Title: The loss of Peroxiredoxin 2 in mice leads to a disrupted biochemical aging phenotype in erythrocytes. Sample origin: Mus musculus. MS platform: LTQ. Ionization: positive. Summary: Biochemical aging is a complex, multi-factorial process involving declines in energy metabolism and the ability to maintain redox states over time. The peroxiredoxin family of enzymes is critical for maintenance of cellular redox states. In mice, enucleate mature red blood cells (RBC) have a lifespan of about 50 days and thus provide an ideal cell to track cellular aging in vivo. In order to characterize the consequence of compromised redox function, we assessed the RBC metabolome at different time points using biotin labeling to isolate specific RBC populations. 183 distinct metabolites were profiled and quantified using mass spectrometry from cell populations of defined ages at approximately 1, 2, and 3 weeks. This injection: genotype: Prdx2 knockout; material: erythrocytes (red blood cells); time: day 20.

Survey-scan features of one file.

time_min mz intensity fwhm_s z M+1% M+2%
5.94 762.5 1.1e6 7 1 45 13
5.94 836.5 9.1e4 7 1 70 -
5.96 785.8 2.6e5 4 - - -
5.98 338.3 6.7e4 2 - - -
5.99 417.4 6.4e5 5 1 27 -
5.99 807.8 2.1e6 3 - - -
5.99 453.9 7.3e5 4 1 27 -
5.99 408.9 3.6e5 4 - - -
5.99 801.8 3.3e5 3 - - -
5.99 826.2 1.3e5 4 - - -
5.99 426.1 7.8e4 5 - - -
5.99 759.5 7.6e4 5 - - -
5.99 814.4 7.5e4 3 - - -
6.00 811.0 5.2e6 3 1 51 16
6.00 411.5 4.4e6 3 - - -
6.00 802.4 5.1e5 4 - - -
6.00 827.0 1.4e5 3 1 41 -
6.00 825.9 8.8e4 4 - - -
6.00 495.6 7.3e4 4 - - -
6.00 816.7 6.9e4 3 1 41 -
6.01 395.1 2.4e7 3 1 26 4
6.01 786.5 3.7e6 3 1 47 -
6.01 810.3 1.7e6 3 - - -
6.01 796.4 8.6e4 6 1 45 -
6.01 808.7 5.1e5 3 - - -
6.02 409.9 8.1e5 3 - - -
6.02 412.8 5.9e5 3 1 13 -
6.02 800.8 8.3e4 6 - - -
6.03 409.5 4.0e5 2 - - -
6.03 453.2 9.6e4 2 - - -
6.03 809.5 2.0e5 4 - - -
6.07 810.7 1.3e5 3 - - -
6.08 812.4 6.7e4 9 - - -
6.10 180.0 6.5e4 4 - - -
6.10 409.1 5.3e5 2 1 34 -
6.10 819.6 1.1e5 3 1 62 -
6.10 160.9 1.1e5 15 - - -
6.10 467.9 6.5e4 2 1 25 -
6.11 208.8 1.1e5 2 - - -
6.11 408.4 9.9e4 2 - - -
